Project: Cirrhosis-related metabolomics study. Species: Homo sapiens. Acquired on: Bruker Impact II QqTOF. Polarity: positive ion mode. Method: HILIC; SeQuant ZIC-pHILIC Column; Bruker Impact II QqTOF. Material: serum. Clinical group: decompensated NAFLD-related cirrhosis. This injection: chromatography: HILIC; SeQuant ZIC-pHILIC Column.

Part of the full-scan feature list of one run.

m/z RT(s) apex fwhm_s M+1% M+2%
164.038 377 7.2e2 12 - -
127.076 377 5.6e2 29 - -
732.553 377 5.4e2 46 - -
186.077 377 3.9e2 23 - -
304.128 380 3.0e3 17 - -
147.077 380 1.0e3 41 - -
460.242 380 8.5e2 23 - -
117.055 380 5.6e2 29 - -
155.975 380 4.7e2 32 - -
165.076 383 1.1e3 20 - -
602.353 383 9.1e2 41 - -
796.448 383 9.0e2 58 - -
84.081 383 4.8e2 44 - -
137.046 386 2.0e3 14 - -
226.129 386 1.4e3 12 - -
209.101 386 1.3e3 12 - -
228.196 386 1.3e3 87 - -
149.081 386 1.3e3 35 - -
676.545 386 1.2e3 143 - -
722.434 386 9.5e2 35 - -
145.050 386 9.2e2 23 - -
159.066 386 8.6e2 20 - -
580.242 386 7.2e2 17 - -
187.097 386 6.5e2 32 - -
195.124 386 5.9e2 35 - -
459.255 386 5.8e2 46 - -
474.162 389 1.1e3 41 - -
516.828 389 1.0e3 29 - -
393.239 389 8.4e2 46 - -
569.342 389 8.2e2 32 - -
276.127 389 6.8e2 14 - -
422.203 389 6.6e2 44 - -
461.297 389 6.0e2 17 - -
662.410 389 6.0e2 14 - -
256.128 392 1.6e3 17 - -
147.065 392 1.5e3 32 - -
450.235 392 1.0e3 41 - -
509.819 392 8.4e2 17 - -
519.329 392 7.6e2 70 - -
130.087 392 7.0e2 32 - -
243.122 392 7.0e2 23 - -
452.271 392 6.6e2 38 - -
315.230 392 6.6e2 26 - -
205.065 392 6.1e2 20 - -
406.206 392 5.5e2 17 - -
782.567 395 2.9e3 105 - -
139.043 395 1.1e3 12 - -
383.109 395 1.0e3 12 - -
115.086 395 1.0e3 17 - -
183.068 395 8.6e2 12 - -
691.344 395 8.1e2 26 - -
571.350 395 6.5e2 15 - -
762.591 395 6.1e2 46 - -
225.112 395 5.4e2 61 - -
194.119 395 4.2e2 20 - -
222.079 398 2.0e3 20 - -
131.071 398 1.6e3 35 - -
113.060 398 1.5e3 46 - -
339.072 398 1.5e3 20 - -
218.102 398 1.0e3 20 - -
311.201 398 8.8e2 61 - -
532.225 398 6.8e2 15 - -
169.086 398 6.8e2 17 - -
428.275 398 6.1e2 35 - -
376.170 398 5.9e2 12 - -
232.091 398 5.3e2 32 - -
72.081 398 5.2e2 23 - -
515.824 398 4.6e2 17 - -
172.097 398 4.2e2 17 - -
176.092 401 2.6e3 26 - -
217.072 401 1.6e3 43 - -
453.227 401 1.4e3 12 - -
472.218 401 1.3e3 20 - -
253.128 401 9.9e2 20 - -
626.357 401 9.8e2 17 - -
331.128 401 9.1e2 15 - -
631.369 401 8.0e2 12 - -
788.611 401 7.0e2 43 - -
632.370 401 7.0e2 29 - -
479.194 401 6.2e2 23 - -
185.083 401 6.0e2 35 - -
149.024 401 5.5e2 32 - -
211.071 404 1.7e3 20 - -
416.214 404 1.5e3 23 - -
451.214 404 1.4e3 12 - -
648.398 404 1.2e3 20 50 -
572.364 404 1.2e3 29 73 -
565.353 404 1.1e3 23 62 -
298.097 404 9.4e2 35 - -
680.483 404 7.9e2 61 - -
509.824 404 6.4e2 17 - -
690.562 404 6.2e2 78 - -
200.056 404 6.1e2 20 - -
443.155 404 6.0e2 29 - -
636.406 404 5.5e2 17 - -
396.186 404 5.2e2 46 - -
203.092 404 5.1e2 38 - -
162.059 406 3.1e3 26 - -
161.093 406 2.1e3 32 - -
186.076 406 1.3e3 14 - -
586.361 406 9.9e2 34 - -
168.068 406 9.3e2 67 - -
206.104 406 9.0e2 17 - -
627.896 406 8.1e2 23 65 -
620.891 406 7.9e2 26 - -
564.348 406 7.7e2 32 - -
540.364 406 7.5e2 20 - -
252.089 406 7.3e2 29 - -
139.076 406 7.2e2 26 - -
310.151 406 7.1e2 17 - -
573.870 406 5.0e2 17 - -
734.570 406 4.5e2 29 - -
415.211 406 4.4e2 26 - -
186.113 409 3.0e3 17 - -
128.071 409 2.4e3 17 - -
102.055 409 1.3e3 20 - -
562.317 409 1.3e3 20 - -
334.091 409 1.0e3 23 - -
100.076 409 1.0e3 23 - -
571.358 409 1.0e3 23 - -
805.432 409 6.1e2 12 - -
531.335 409 4.6e2 23 - -
116.071 412 2.0e3 34 - -
369.129 412 1.7e3 26 - -
508.379 412 1.4e3 52 - -
296.117 412 1.1e3 49 - -
692.445 412 9.1e2 17 - -
201.087 412 6.1e2 14 - -
133.032 415 2.4e3 12 - -
99.044 415 1.4e3 14 - -
208.063 415 1.3e3 26 - -
206.085 415 1.3e3 12 - -
459.128 415 9.2e2 17 - -
517.327 415 8.3e2 63 - -
115.038 415 8.1e2 14 - -
352.103 415 7.9e2 26 - -
174.150 415 7.0e2 17 - -
685.436 415 6.2e2 20 - -
756.555 415 6.0e2 58 - -
508.339 415 5.2e2 11 - -
137.081 418 1.9e3 12 - -
208.062 418 1.4e3 23 - -
119.070 418 1.1e3 12 - -
101.060 418 1.1e3 14 - -
282.100 418 8.5e2 55 - -
872.439 418 8.1e2 17 - -
145.032 418 8.0e2 20 - -
427.157 418 7.1e2 20 - -
642.397 418 5.0e2 17 - -
245.076 421 2.9e3 11 - -
167.092 421 2.1e3 14 - -
180.102 421 1.0e3 20 - -
709.355 421 6.1e2 11 - -
478.193 423 1.9e3 49 - -
492.172 423 1.6e3 11 - -
357.133 423 1.1e3 14 - -
389.181 423 9.1e2 20 - -
729.590 423 7.5e2 87 - -
196.061 426 2.6e3 23 - -
577.215 426 2.3e3 11 - -
407.191 426 2.1e3 20 - -
526.251 426 1.9e3 17 - -
133.050 426 1.3e3 14 - -
285.131 426 5.0e2 37 - -
548.218 429 1.5e3 14 - -
303.070 429 1.4e3 17 - -
151.076 429 1.0e3 14 - -
521.201 429 1.0e3 12 - -
569.256 429 8.7e2 12 - -
501.209 432 1.3e3 14 - -
183.069 432 1.3e3 12 - -
127.040 432 1.3e3 23 - -
380.190 432 7.4e2 23 - -
468.244 432 6.5e2 63 - -
76.039 435 1.3e3 26 - -
787.610 435 8.1e2 17 - -
303.095 435 6.8e2 15 - -
181.072 438 1.5e3 12 - -
199.083 438 1.3e3 12 - -
776.444 438 1.2e3 15 35 -
459.251 438 4.2e2 23 - -
298.114 441 2.5e3 12 - -
166.073 441 2.2e3 12 - -
169.051 441 1.4e3 26 - -
386.127 441 1.1e3 20 - -
559.276 447 2.0e3 17 - -
198.061 447 1.2e3 17 - -
622.290 447 1.2e3 15 - -
168.068 447 7.5e2 26 - -
690.565 447 6.5e2 38 - -
518.320 447 5.1e2 23 - -
121.040 450 2.8e3 28 - -
118.050 450 2.7e3 23 - -
363.093 450 2.6e3 18 - -
394.171 450 1.2e3 32 - -
201.113 450 5.5e2 23 - -
807.567 450 4.9e2 39 - -
139.051 452 2.7e3 45 - -
358.113 452 1.6e3 15 - -
104.071 452 1.6e3 25 - -
123.012 452 1.5e3 23 - -
83.049 452 1.0e3 30 - -
105.001 452 8.8e2 12 - -
190.144 452 5.3e2 15 - -
315.232 452 5.1e2 32 - -
213.077 452 3.8e2 20 - -
184.064 455 3.0e3 15 - -
231.088 455 2.0e3 28 - -
142.087 455 1.8e3 15 - -
119.071 455 1.7e3 12 - -
338.087 455 1.7e3 20 - -
101.060 455 1.4e3 12 - -
131.118 455 6.8e2 33 - -
730.590 455 5.1e2 39 - -
144.045 455 4.3e2 15 - -
675.544 458 2.5e3 143 - -
482.360 458 1.4e3 33 45 -
606.348 458 1.3e3 29 42 -
188.129 458 1.2e3 15 - -
111.044 458 1.1e3 34 - -
227.104 458 7.1e2 23 - -
777.693 458 6.6e2 45 - -
732.554 458 5.8e2 27 - -
178.087 461 2.7e3 15 - -
149.081 461 2.3e3 9 - -
257.113 461 2.2e3 22 - -
705.581 461 1.4e3 143 - -
113.060 461 1.2e3 12 - -
190.084 461 8.8e2 23 - -
146.118 461 7.8e2 29 - -
788.605 461 7.1e2 28 - -
324.110 461 6.4e2 20 - -
811.669 461 5.2e2 21 - -
217.107 461 5.2e2 12 - -
664.372 461 5.1e2 15 - -
240.090 461 4.8e2 21 - -
762.593 461 4.2e2 15 - -
219.098 464 2.6e3 15 - -
183.052 464 1.7e3 21 - -
126.056 464 1.3e3 27 - -
164.093 464 1.1e3 27 - -
428.155 464 9.3e2 12 - -
233.116 464 8.8e2 20 - -
194.103 464 7.7e2 27 - -
734.567 464 7.2e2 15 - -
701.559 467 2.9e3 143 49 -
246.206 467 1.6e3 123 - -
171.066 467 1.1e3 12 - -
112.040 467 7.4e2 22 - -
640.372 467 6.7e2 15 - -
518.326 467 5.6e2 20 - -
777.705 467 5.1e2 22 - -
188.093 467 4.7e2 15 - -
159.078 470 9.5e2 12 - -
364.124 470 7.5e2 15 - -
328.139 472 3.1e3 30 - -
578.318 472 1.4e3 21 - -
380.255 472 9.2e2 88 - -
176.130 472 7.6e2 10 - -
311.075 472 6.6e2 36 - -
618.390 472 5.6e2 12 - -
326.086 474 2.2e3 24 - -
281.100 474 1.3e3 12 - -
107.016 474 8.3e2 42 - -
620.402 474 5.0e2 21 - -
478.194 474 4.6e2 18 - -
282.100 477 2.4e3 39 - -
150.055 477 2.0e3 18 - -
202.155 477 1.9e3 11 - -
132.045 477 1.2e3 16 - -
346.113 477 8.8e2 36 - -
192.066 477 6.8e2 41 - -
331.127 477 5.7e2 21 - -
189.087 480 2.5e3 15 - -
113.023 480 2.1e3 15 - -
87.044 480 1.9e3 14 - -
394.169 480 1.1e3 51 - -
689.552 480 8.0e2 18 - -
89.023 480 6.9e2 36 - -
616.368 480 5.3e2 15 - -
432.709 483 1.2e3 16 - -
465.235 483 8.8e2 23 - -
618.383 483 7.9e2 23 - -
187.073 486 1.4e3 15 - -
198.062 486 1.3e3 15 - -
106.050 488 3.1e3 18 - -
148.061 488 2.3e3 24 - -
613.418 488 7.4e2 12 - -
176.140 492 1.9e3 15 - -
319.197 492 1.5e3 12 - -
222.098 492 1.4e3 18 - -
444.186 492 1.4e3 23 - -
182.103 492 1.0e3 18 - -
186.077 494 1.7e3 15 - -
127.039 494 1.1e3 41 - -
202.119 497 2.6e3 29 - -
182.068 497 1.9e3 12 - -
198.097 497 1.4e3 32 - -
180.050 497 9.6e2 17 - -
281.113 497 6.9e2 12 - -
115.039 497 4.6e2 20 - -
199.098 500 1.6e3 23 - -
258.109 500 1.3e3 12 - -
392.154 500 1.2e3 26 - -
317.206 500 1.2e3 12 - -
85.028 500 1.0e3 18 - -
97.028 500 7.3e2 26 - -
242.052 500 6.7e2 12 - -
382.174 500 3.4e2 26 - -
134.061 503 3.1e3 23 - -
201.087 503 1.7e3 15 - -
218.114 503 1.4e3 15 - -
116.053 503 8.4e2 12 - -
103.050 506 2.1e3 12 - -
231.088 506 6.4e2 17 - -
128.071 506 5.7e2 29 - -
154.061 509 2.2e3 12 - -
147.077 509 2.0e3 14 - -
86.060 509 1.3e3 29 - -
311.200 509 7.6e2 77 - -
381.175 509 7.5e2 12 - -
205.145 509 4.9e2 15 - -
176.075 512 2.5e3 29 - -
488.169 512 1.7e3 18 - -
197.129 512 9.2e2 18 - -
243.123 512 6.0e2 14 - -
261.142 515 1.7e3 24 - -
105.030 515 1.7e3 26 - -
160.134 515 8.9e2 29 - -
114.128 515 7.8e2 23 - -
315.232 515 6.0e2 32 - -
158.118 515 5.5e2 20 - -
102.055 518 1.7e3 15 - -
290.087 518 7.0e2 23 - -
128.035 518 6.7e2 24 - -
278.160 518 6.7e2 15 - -
117.055 521 2.8e3 15 - -
99.044 521 2.4e3 15 - -
475.192 521 8.2e2 12 - -
134.027 524 1.4e3 18 - -
284.098 524 1.1e3 12 - -
651.295 524 1.1e3 12 - -
394.152 524 9.9e2 12 - -
337.112 524 8.6e2 27 - -
388.136 527 1.9e3 18 - -
204.087 527 1.7e3 33 - -
247.129 527 1.5e3 18 - -
120.012 527 1.3e3 12 - -
126.055 527 9.4e2 18 - -
312.110 527 6.3e2 30 - -
142.086 527 5.7e2 12 - -
168.069 529 2.9e3 18 - -
145.050 532 2.3e3 15 - -
175.070 532 1.8e3 12 - -
321.080 532 9.9e2 15 - -
315.229 532 4.0e2 21 - -
162.113 535 2.7e3 12 - -
785.592 535 1.5e3 24 - -
205.119 535 1.4e3 12 - -
148.076 535 1.3e3 15 - -
179.005 535 1.2e3 12 - -
146.118 535 8.3e2 18 - -
192.069 539 3.0e3 12 - -
107.049 539 2.6e3 18 - -
340.105 539 1.1e3 15 - -
100.112 539 5.1e2 21 - -
423.183 545 5.5e2 21 - -
781.327 547 2.3e3 21 107 -
765.333 547 1.7e3 27 - -
304.149 547 9.8e2 21 - -
206.104 547 8.6e2 12 - -
675.241 547 8.0e2 21 - -
203.082 550 3.1e3 12 - -
222.097 550 2.0e3 30 - -
789.838 550 1.5e3 24 - -
715.813 550 1.5e3 21 - -
370.171 550 1.3e3 12 - -
258.046 553 2.5e3 12 - -
175.087 553 2.1e3 15 - -
384.150 553 1.5e3 24 - -
301.140 553 1.5e3 27 - -
272.134 553 1.3e3 15 - -
93.054 553 1.2e3 12 - -
74.024 553 8.7e2 21 - -
764.333 556 3.1e3 15 86 -
701.558 556 2.3e3 45 66 -
279.101 556 1.8e3 12 - -
839.858 556 1.7e3 24 - -
806.567 556 1.3e3 45 61 -
181.071 556 1.3e3 21 - -
591.786 556 1.2e3 15 - -
187.108 556 1.1e3 9 - -
729.591 556 1.0e3 33 - -
523.360 556 8.0e2 62 - -
794.603 556 7.3e2 36 - -
813.678 556 6.1e2 36 - -
780.553 556 5.0e2 24 - -
834.600 556 5.0e2 12 - -
84.081 560 2.8e3 12 - -
165.076 560 2.0e3 15 - -
